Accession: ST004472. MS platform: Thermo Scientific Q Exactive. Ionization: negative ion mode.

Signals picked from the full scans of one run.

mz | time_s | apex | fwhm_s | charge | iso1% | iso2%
85.999 | 551 | 5.9e5 | 2 | - | - | -
93.046 | 551 | 1.5e5 | 8 | - | - | -
73.029 | 551 | 3.6e5 | 3 | - | - | -
154.947 | 551 | 1.8e5 | 26 | - | - | -
317.148 | 552 | 1.8e5 | 18 | - | - | -
176.981 | 552 | 1.2e5 | 24 | - | - | -
150.055 | 552 | 1.2e5 | 17 | - | - | -
125.900 | 552 | 4.4e5 | 30 | - | - | -
103.040 | 552 | 2.6e5 | 10 | - | - | -
136.863 | 552 | 1.4e5 | 38 | - | - | -
85.999 | 553 | 5.7e5 | 3 | - | - | -
100.004 | 553 | 1.4e5 | 91 | - | - | -
180.981 | 553 | 1.6e5 | 9 | - | - | -
183.037 | 553 | 1.3e5 | 25 | - | - | -
124.984 | 554 | 3.3e5 | 24 | - | - | -
215.103 | 554 | 2.8e5 | 9 | - | - | -
74.024 | 554 | 2.7e5 | 6 | - | - | -
168.066 | 554 | 2.7e5 | 22 | - | - | -
173.004 | 554 | 5.8e5 | 26 | - | - | -
235.953 | 554 | 5.3e5 | 24 | - | - | -
83.025 | 554 | 4.8e5 | 83 | - | - | -
119.947 | 554 | 4.0e5 | 5 | - | - | -
283.163 | 554 | 2.9e5 | 10 | - | - | -
210.931 | 554 | 2.5e5 | 24 | - | - | -
407.038 | 554 | 1.2e5 | 6 | - | - | -
278.000 | 554 | 3.6e5 | 22 | - | - | -
200.023 | 554 | 2.9e5 | 23 | - | - | -
250.111 | 555 | 7.7e5 | 11 | 1 | 11 | -
156.990 | 555 | 4.3e5 | 70 | - | - | -
73.029 | 555 | 3.6e5 | 2 | - | - | -
203.023 | 555 | 2.8e5 | 39 | - | - | -
175.001 | 555 | 2.4e5 | 25 | - | - | -
172.957 | 555 | 3.0e5 | 25 | - | - | -
103.040 | 555 | 3.0e5 | 2 | - | - | -
165.022 | 555 | 1.8e5 | 11 | - | - | -
221.030 | 555 | 1.6e5 | 18 | - | - | -
250.981 | 555 | 2.4e5 | 22 | - | - | -
120.020 | 555 | 1.2e5 | 16 | - | - | -
217.003 | 556 | 7.8e5 | 34 | - | - | -
208.934 | 556 | 6.3e5 | 25 | - | - | -
101.024 | 556 | 3.9e5 | 17 | - | - | -
272.099 | 556 | 2.6e5 | 15 | 1 | 20 | -
202.025 | 556 | 2.5e5 | 23 | - | - | -
215.014 | 556 | 1.7e5 | 15 | - | - | -
286.088 | 556 | 1.7e5 | 10 | - | - | -
336.148 | 556 | 1.2e5 | 10 | - | - | -
120.016 | 556 | 1.6e5 | 61 | - | - | -
85.999 | 557 | 6.0e5 | 4 | - | - | -
87.009 | 557 | 2.7e5 | 36 | - | - | -
130.041 | 557 | 6.2e5 | 1 | - | - | -
190.036 | 557 | 1.7e5 | 18 | - | - | -
115.040 | 558 | 4.0e5 | 36 | - | - | -
134.865 | 558 | 2.5e5 | 47 | - | - | -
102.019 | 558 | 2.0e5 | 7 | - | - | -
173.009 | 558 | 1.7e5 | 23 | - | - | -
106.041 | 558 | 1.4e5 | 2 | - | - | -
164.003 | 558 | 2.8e5 | 4 | - | - | -
74.024 | 558 | 2.5e5 | 7 | - | - | -
236.972 | 558 | 1.7e5 | 3 | - | - | -
334.093 | 558 | 1.2e5 | 9 | - | - | -
158.020 | 559 | 4.6e5 | 8 | - | - | -
164.139 | 559 | 2.6e5 | 2 | - | - | -
217.083 | 559 | 1.5e5 | 8 | - | - | -
199.055 | 559 | 1.4e5 | 9 | - | - | -
336.851 | 559 | 1.2e5 | 3 | - | - | -
114.936 | 559 | 2.4e5 | 2 | - | - | -
226.012 | 559 | 2.3e5 | 28 | - | - | -
313.086 | 559 | 1.4e5 | 9 | - | - | -
687.131 | 559 | 1.3e5 | 5 | 1 | 32 | -
253.031 | 559 | 1.2e5 | 27 | - | - | -
344.098 | 560 | 4.7e5 | 8 | - | - | -
73.029 | 560 | 4.3e5 | 5 | - | - | -
139.051 | 560 | 2.7e5 | 8 | - | - | -
237.206 | 560 | 2.0e5 | 7 | - | - | -
177.040 | 560 | 1.4e5 | 9 | - | - | -
342.083 | 560 | 1.4e5 | 9 | - | - | -
286.141 | 560 | 1.2e5 | 8 | - | - | -
203.103 | 560 | 1.9e5 | 6 | - | - | -
259.119 | 560 | 1.8e5 | 7 | - | - | -
238.089 | 560 | 1.2e5 | 9 | - | - | -
111.008 | 560 | 1.1e5 | 35 | - | - | -
132.867 | 560 | 4.7e5 | 49 | - | - | -
173.081 | 560 | 4.5e5 | 8 | 1 | 10 | -
173.093 | 560 | 4.3e5 | 10 | - | - | -
196.061 | 560 | 3.1e5 | 14 | - | - | -
88.004 | 560 | 3.1e5 | 13 | - | - | -
185.022 | 561 | 5.7e5 | 7 | - | - | -
261.028 | 561 | 5.1e5 | 8 | - | - | -
126.019 | 561 | 4.2e5 | 12 | - | - | -
145.025 | 561 | 1.9e5 | 8 | - | - | -
197.082 | 561 | 1.2e5 | 7 | - | - | -
183.988 | 561 | 1.1e5 | 6 | - | - | -
698.122 | 561 | 4.0e5 | 6 | - | - | -
317.048 | 561 | 3.6e5 | 8 | - | - | -
99.045 | 561 | 2.6e5 | 5 | - | - | -
196.072 | 561 | 2.4e5 | 9 | - | - | -
215.066 | 561 | 2.0e5 | 18 | - | - | -
475.189 | 561 | 1.7e5 | 6 | - | - | -
294.094 | 561 | 1.7e5 | 9 | - | - | -
527.133 | 561 | 1.5e5 | 8 | 1 | 29 | -
598.169 | 561 | 1.5e5 | 5 | - | - | -
105.019 | 561 | 1.5e5 | 9 | - | - | -
307.041 | 561 | 1.3e5 | 8 | - | - | -
575.142 | 562 | 3.6e5 | 6 | 1 | 21 | -
306.040 | 562 | 2.8e5 | 8 | - | - | -
171.066 | 562 | 1.6e5 | 8 | - | - | -
116.035 | 562 | 4.0e5 | 3 | - | - | -
72.993 | 562 | 1.3e5 | 122 | - | - | -
181.029 | 562 | 1.9e5 | 9 | - | - | -
333.043 | 562 | 1.2e5 | 8 | - | - | -
221.066 | 563 | 5.5e5 | 8 | - | - | -
339.048 | 563 | 5.1e5 | 8 | 1 | 10 | -
436.969 | 563 | 5.0e5 | 6 | - | - | -
114.936 | 563 | 2.2e5 | 5 | - | - | -
203.067 | 563 | 1.8e5 | 9 | - | - | -
145.050 | 563 | 1.8e5 | 15 | - | - | -
699.125 | 563 | 1.4e5 | 5 | - | - | -
244.130 | 563 | 1.3e5 | 8 | - | - | -
319.094 | 563 | 1.3e5 | 7 | - | - | -
157.087 | 563 | 1.2e5 | 349 | - | - | -
85.999 | 563 | 4.8e5 | 6 | - | - | -
165.019 | 563 | 4.1e5 | 8 | 1 | 14 | -
111.020 | 563 | 1.6e5 | 11 | - | - | -
175.024 | 563 | 9.6e5 | 9 | 1 | 7 | -
236.976 | 563 | 1.4e5 | 4 | - | - | -
128.082 | 563 | 1.3e5 | 7 | - | - | -
336.850 | 563 | 1.2e5 | 4 | - | - | -
187.097 | 564 | 3.6e5 | 8 | 1 | 17 | -
279.094 | 564 | 3.3e5 | 8 | - | - | -
125.900 | 564 | 2.5e5 | 7 | - | - | -
250.067 | 564 | 2.1e5 | 9 | - | - | -
199.969 | 564 | 6.4e5 | 10 | - | - | -
135.030 | 564 | 3.5e5 | 20 | - | - | -
115.076 | 564 | 2.9e5 | 14 | - | - | -
337.246 | 564 | 1.3e5 | 7 | - | - | -
131.035 | 564 | 1.2e5 | 11 | - | - | -
158.939 | 564 | 2.1e5 | 11 | - | - | -
164.005 | 564 | 1.9e5 | 3 | - | - | -
112.040 | 564 | 3.8e5 | 11 | - | - | -
157.123 | 565 | 5.3e5 | 237 | - | - | -
322.069 | 565 | 2.6e5 | 12 | 1 | 15 | -
227.067 | 565 | 1.1e5 | 12 | - | - | -
99.926 | 565 | 1.8e5 | 13 | - | - | -
395.002 | 565 | 1.6e5 | 12 | - | - | -
155.865 | 565 | 1.2e5 | 9 | - | - | -
153.868 | 566 | 1.9e5 | 10 | - | - | -
173.004 | 567 | 5.1e5 | 4 | - | - | -
137.891 | 567 | 4.8e5 | 9 | - | - | -
76.970 | 567 | 2.1e5 | 9 | - | - | -
295.050 | 567 | 2.1e5 | 12 | - | - | -
138.890 | 567 | 1.2e5 | 10 | - | - | -
254.015 | 567 | 6.3e5 | 50 | - | - | -
115.921 | 567 | 1.4e5 | 6 | - | - | -
132.900 | 568 | 5.4e5 | 11 | - | - | -
101.061 | 568 | 3.8e5 | 19 | - | - | -
83.025 | 568 | 2.9e5 | 3 | - | - | -
236.052 | 568 | 2.1e5 | 7 | - | - | -
357.108 | 568 | 1.5e5 | 12 | 1 | 27 | -
117.928 | 568 | 1.4e5 | 16 | - | - | -
173.056 | 568 | 8.3e5 | 10 | - | - | -
119.034 | 569 | 2.2e5 | 9 | - | - | -
183.037 | 569 | 1.4e5 | 10 | - | - | -
155.046 | 569 | 1.4e5 | 9 | - | - | -
95.980 | 569 | 1.3e5 | 28 | - | - | -
73.029 | 569 | 5.0e5 | 9 | - | - | -
92.928 | 569 | 4.5e5 | 3 | - | - | -
143.107 | 569 | 3.8e5 | 214 | - | - | -
115.076 | 569 | 2.9e5 | 11 | - | - | -
194.905 | 569 | 2.6e5 | 11 | - | - | -
124.984 | 569 | 2.3e5 | 26 | - | - | -
236.952 | 569 | 1.4e5 | 9 | - | - | -
219.175 | 569 | 1.3e5 | 48 | - | - | -
94.925 | 569 | 3.0e5 | 3 | - | - | -
156.001 | 569 | 1.7e5 | 102 | - | - | -
127.051 | 569 | 1.4e5 | 9 | - | - | -
85.999 | 569 | 4.9e5 | 8 | - | - | -
228.993 | 569 | 3.5e5 | 32 | - | - | -
256.236 | 569 | 1.3e5 | 17 | - | - | -
243.062 | 569 | 1.2e5 | 9 | - | - | -
170.079 | 569 | 1.2e5 | 26 | - | - | -
199.170 | 570 | 2.0e5 | 193 | - | - | -
105.989 | 570 | 3.2e5 | 8 | - | - | -
156.998 | 570 | 1.3e5 | 47 | - | - | -
242.078 | 571 | 5.9e5 | 22 | - | - | -
87.045 | 571 | 2.5e5 | 65 | - | - | -
76.970 | 571 | 2.4e5 | 11 | - | - | -
373.172 | 571 | 1.2e5 | 11 | - | - | -
101.061 | 571 | 3.5e5 | 5 | - | - | -
294.179 | 571 | 2.7e5 | 53 | - | - | -
278.054 | 571 | 1.7e5 | 11 | - | - | -
255.232 | 572 | 5.8e5 | 200 | - | - | -
268.122 | 572 | 5.6e5 | 23 | - | - | -
92.928 | 572 | 4.9e5 | 3 | - | - | -
156.018 | 572 | 1.3e5 | 14 | - | - | -
250.111 | 572 | 2.4e5 | 22 | - | - | -
166.063 | 573 | 1.9e5 | 19 | - | - | -
267.090 | 573 | 1.7e5 | 85 | - | - | -
329.152 | 573 | 1.7e5 | 35 | - | - | -
83.025 | 573 | 2.9e5 | 10 | - | - | -
121.944 | 573 | 1.8e5 | 20 | - | - | -
188.045 | 574 | 5.3e5 | 20 | 1 | 9 | 35
73.029 | 574 | 5.0e5 | 2 | 1 | 4 | -
175.001 | 574 | 3.3e5 | 29 | - | - | -
265.074 | 574 | 2.4e5 | 64 | - | - | -
125.900 | 574 | 1.3e5 | 4 | - | - | -
171.139 | 574 | 2.6e5 | 319 | - | - | -
228.064 | 574 | 1.4e5 | 23 | - | - | -
283.163 | 574 | 6.8e5 | 17 | - | - | -
128.035 | 574 | 5.2e5 | 7 | - | - | -
261.181 | 575 | 6.5e5 | 17 | 1 | 15 | -
132.093 | 575 | 5.4e5 | 23 | - | - | -
213.093 | 575 | 1.7e5 | 18 | - | - | -
92.928 | 576 | 5.9e5 | 5 | - | - | -
119.947 | 576 | 4.8e5 | 10 | - | - | -
94.925 | 577 | 4.1e5 | 13 | - | - | -
116.972 | 577 | 2.4e5 | 22 | - | - | -
131.138 | 577 | 2.3e5 | 7 | - | - | -
379.030 | 577 | 1.3e5 | 15 | - | - | -
221.989 | 577 | 7.6e5 | 19 | 1 | 11 | -
182.930 | 577 | 4.9e5 | 14 | - | - | -
130.042 | 577 | 4.8e5 | 2 | - | - | -
283.264 | 577 | 3.4e5 | 202 | - | - | -
131.137 | 577 | 2.1e5 | 3 | - | - | -
130.957 | 577 | 1.8e5 | 23 | - | - | -
96.960 | 577 | 1.5e5 | 7 | - | - | -
173.004 | 578 | 9.0e5 | 29 | 1 | 4 | -
105.989 | 578 | 2.4e5 | 1 | - | - | -
85.999 | 578 | 5.0e5 | 3 | - | - | -
208.934 | 578 | 3.7e5 | 24 | - | - | -
87.009 | 578 | 2.0e5 | 8 | - | - | -
121.014 | 578 | 1.5e5 | 35 | - | - | -
343.053 | 578 | 6.9e5 | 18 | - | - | -
92.928 | 578 | 5.5e5 | 7 | - | - | -
119.947 | 578 | 4.7e5 | 3 | - | - | -
184.927 | 578 | 2.3e5 | 10 | - | - | -
210.931 | 578 | 1.4e5 | 25 | - | - | -
76.970 | 580 | 1.9e5 | 3 | - | - | -
106.041 | 580 | 1.3e5 | 1 | - | - | -
85.999 | 580 | 5.0e5 | 2 | - | - | -
101.061 | 580 | 3.6e5 | 8 | - | - | -
96.969 | 580 | 2.2e5 | 29 | - | - | -
119.947 | 581 | 4.8e5 | 9 | - | - | -
131.140 | 581 | 1.6e5 | 2 | - | - | -
73.029 | 581 | 5.3e5 | 6 | - | - | -
85.999 | 582 | 4.7e5 | 1 | - | - | -
131.042 | 582 | 1.8e5 | 12 | - | - | -
76.970 | 583 | 1.9e5 | 25 | - | - | -
167.021 | 584 | 4.5e5 | 8 | 1 | 6 | -
105.989 | 584 | 2.8e5 | 7 | - | - | -
125.900 | 584 | 1.6e5 | 20 | - | - | -
200.019 | 585 | 6.4e5 | 8 | - | - | -
94.925 | 585 | 3.4e5 | 4 | - | - | -
250.981 | 585 | 1.3e5 | 18 | - | - | -
87.009 | 585 | 2.1e5 | 3 | - | - | -
350.109 | 585 | 5.5e5 | 12 | - | - | -
156.030 | 585 | 1.7e5 | 7 | - | - | -
101.061 | 585 | 3.3e5 | 4 | - | - | -
159.066 | 585 | 1.4e5 | 16 | - | - | -
282.084 | 587 | 6.0e5 | 39 | - | - | -
106.041 | 587 | 1.2e5 | 4 | - | - | -
425.122 | 587 | 1.2e5 | 21 | - | - | -
318.061 | 587 | 1.2e5 | 23 | - | - | -
87.009 | 588 | 2.0e5 | 7 | - | - | -
235.953 | 588 | 2.3e5 | 33 | - | - | -
183.963 | 588 | 1.3e5 | 9 | - | - | -
278.000 | 588 | 1.3e5 | 18 | - | - | -
73.029 | 589 | 5.1e5 | 10 | - | - | -
79.957 | 589 | 3.5e5 | 3 | - | - | -
105.989 | 589 | 3.1e5 | 3 | - | - | -
181.966 | 589 | 4.3e5 | 8 | - | - | -
101.061 | 590 | 3.4e5 | 7 | - | - | -
129.092 | 591 | 2.0e5 | 213 | - | - | -
418.000 | 591 | 1.6e5 | 7 | - | - | -
272.999 | 591 | 1.2e5 | 12 | - | - | -
115.040 | 591 | 3.2e5 | 3 | - | - | -
128.035 | 593 | 3.8e5 | 21 | - | - | -
114.936 | 593 | 2.1e5 | 5 | - | - | -
114.936 | 594 | 2.2e5 | 2 | - | - | -
521.032 | 594 | 2.1e5 | 11 | - | - | -
123.962 | 595 | 6.0e5 | 3 | - | - | -
87.008 | 595 | 1.7e5 | 1 | - | - | -
124.052 | 596 | 7.6e5 | 2 | - | - | -
624.065 | 596 | 1.7e5 | 10 | - | - | -
114.936 | 597 | 2.1e5 | 2 | - | - | -
130.051 | 597 | 1.4e5 | 13 | - | - | -
115.076 | 598 | 2.9e5 | 31 | - | - | -
106.981 | 598 | 1.8e5 | 20 | - | - | -
499.050 | 598 | 3.8e5 | 11 | 1 | 14 | -
101.061 | 598 | 3.4e5 | 7 | - | - | -
187.003 | 599 | 2.6e5 | 46 | - | - | -
73.029 | 599 | 4.9e5 | 5 | - | - | -
81.953 | 599 | 1.3e5 | 21 | - | - | -
251.017 | 600 | 2.4e5 | 17 | - | - | -
277.083 | 600 | 1.7e5 | 23 | - | - | -
184.025 | 600 | 1.9e5 | 21 | - | - | -
125.007 | 600 | 5.7e5 | 35 | - | - | -
73.029 | 601 | 4.8e5 | 2 | - | - | -
87.045 | 601 | 2.5e5 | 24 | - | - | -
124.051 | 602 | 9.0e5 | 3 | 1 | 2 | -
125.004 | 602 | 2.5e5 | 34 | - | - | -
140.035 | 603 | 4.0e5 | 21 | - | - | -
616.129 | 603 | 1.2e5 | 9 | 1 | 24 | -
101.060 | 603 | 3.1e5 | 2 | - | - | -
114.936 | 603 | 2.7e5 | 9 | - | - | -
73.029 | 603 | 5.1e5 | 3 | - | - | -
124.052 | 604 | 8.3e5 | 3 | - | - | -
101.060 | 604 | 3.3e5 | 5 | - | - | -
128.071 | 604 | 2.0e5 | 54 | - | - | -
125.900 | 604 | 1.8e5 | 10 | - | - | -
131.042 | 605 | 1.3e5 | 3 | - | - | -
129.055 | 605 | 3.1e5 | 367 | - | - | -
124.051 | 606 | 8.0e5 | 2 | 1 | 2 | -
131.138 | 606 | 1.4e5 | 2 | - | - | -
115.040 | 606 | 3.4e5 | 3 | - | - | -
96.045 | 606 | 2.1e5 | 17 | - | - | -
491.115 | 607 | 1.2e5 | 23 | - | - | -
73.029 | 608 | 4.8e5 | 1 | - | - | -
106.041 | 608 | 2.5e5 | 1 | - | - | -
73.029 | 609 | 4.2e5 | 2 | - | - | -
114.936 | 609 | 2.4e5 | 3 | - | - | -
247.166 | 610 | 4.8e5 | 14 | - | - | -
123.964 | 610 | 4.5e5 | 2 | - | - | -
125.900 | 610 | 1.8e5 | 5 | - | - | -
76.970 | 610 | 1.3e5 | 34 | - | - | -
124.052 | 610 | 7.2e5 | 5 | - | - | -
101.061 | 611 | 3.4e5 | 5 | - | - | -
114.936 | 611 | 2.5e5 | 3 | - | - | -
128.035 | 612 | 3.3e5 | 2 | - | - | -
115.076 | 612 | 2.8e5 | 178 | - | - | -
356.171 | 612 | 1.8e5 | 77 | - | - | -
73.029 | 612 | 5.0e5 | 77 | - | - | -
122.976 | 614 | 2.8e5 | 46 | - | - | -
125.900 | 615 | 2.1e5 | 6 | - | - | -
123.963 | 616 | 6.7e5 | 8 | - | - | -
128.035 | 616 | 2.9e5 | 3 | - | - | -
283.078 | 618 | 2.1e5 | 32 | - | - | -
150.039 | 620 | 3.2e5 | 67 | - | - | -
114.936 | 620 | 3.1e5 | 8 | - | - | -
112.985 | 620 | 1.4e5 | 132 | - | - | -
124.052 | 620 | 5.8e5 | 5 | - | - | -
128.035 | 621 | 2.9e5 | 3 | - | - | -
130.040 | 622 | 7.1e5 | 3 | - | - | -
149.047 | 622 | 3.6e5 | 70 | - | - | -
101.061 | 622 | 3.2e5 | 90 | - | - | -
130.039 | 623 | 6.8e5 | 7 | - | - | -
123.965 | 623 | 2.1e5 | 2 | - | - | -
130.041 | 623 | 4.8e5 | 2 | - | - | -
124.052 | 624 | 5.3e5 | 5 | - | - | -
128.035 | 624 | 2.8e5 | 3 | - | - | -
123.963 | 626 | 5.5e5 | 9 | - | - | -
124.052 | 626 | 4.1e5 | 3 | - | - | -
130.135 | 627 | 4.7e5 | 1 | 1 | 6 | -
123.964 | 627 | 2.5e5 | 1 | - | - | -
87.045 | 628 | 2.1e5 | 67 | - | - | -
123.963 | 629 | 4.6e5 | 4 | - | - | -
130.039 | 629 | 3.6e5 | 4 | - | - | -
163.040 | 629 | 1.5e5 | 14 | - | - | -
124.984 | 630 | 1.5e5 | 8 | - | - | -
130.040 | 630 | 2.7e5 | 6 | - | - | -
87.020 | 632 | 1.2e5 | 32 | - | - | -
123.964 | 634 | 3.0e5 | 2 | - | - | -
124.052 | 634 | 4.2e5 | 3 | - | - | -
130.135 | 634 | 2.7e5 | 5 | - | - | -
130.039 | 634 | 2.2e5 | 2 | - | - | -
123.962 | 635 | 4.1e5 | 7 | - | - | -
124.050 | 635 | 3.0e5 | 2 | - | - | -
123.963 | 636 | 3.9e5 | 2 | - | - | -
124.052 | 636 | 2.9e5 | 1 | - | - | -
197.808 | 639 | 1.6e5 | 1 | - | - | -
124.051 | 639 | 3.8e5 | 3 | - | - | -
130.134 | 639 | 1.7e5 | 5 | - | - | -
130.136 | 641 | 1.3e5 | 4 | - | - | -
123.963 | 642 | 3.4e5 | 6 | - | - | -
124.052 | 642 | 2.9e5 | 4 | - | - | -
130.040 | 642 | 1.5e5 | 2 | - | - | -
123.962 | 642 | 3.2e5 | 2 | - | - | -
124.051 | 643 | 3.5e5 | 5 | - | - | -
278.160 | 643 | 1.3e5 | 5 | - | - | -
116.032 | 643 | 1.2e5 | 2 | - | - | -
116.112 | 644 | 1.2e5 | 3 | - | - | -
116.031 | 645 | 1.3e5 | 4 | - | - | -
179.067 | 646 | 1.4e5 | 26 | - | - | -
116.111 | 646 | 1.8e5 | 3 | - | - | -
177.096 | 647 | 3.5e5 | 36 | 1 | 11 | -
241.086 | 647 | 2.9e5 | 49 | - | - | -
102.056 | 647 | 2.1e5 | 49 | - | - | -
130.040 | 647 | 1.2e5 | 2 | - | - | -
297.145 | 648 | 1.9e5 | 32 | - | - | -
152.048 | 648 | 3.2e5 | 49 | - | - | -
124.052 | 648 | 3.2e5 | 5 | - | - | -
116.112 | 648 | 2.3e5 | 3 | - | - | -
123.963 | 649 | 3.0e5 | 8 | - | - | -
116.032 | 649 | 2.4e5 | 4 | 1 | 10 | -
116.111 | 650 | 2.3e5 | 2 | - | - | -
116.031 | 650 | 2.3e5 | 2 | 1 | 10 | -
116.031 | 652 | 2.6e5 | 3 | - | - | -
179.989 | 652 | 1.2e5 | 7 | - | - | -
124.051 | 653 | 2.8e5 | 3 | - | - | -
123.964 | 654 | 2.2e5 | 3 | - | - | -
116.033 | 654 | 2.1e5 | 3 | - | - | -
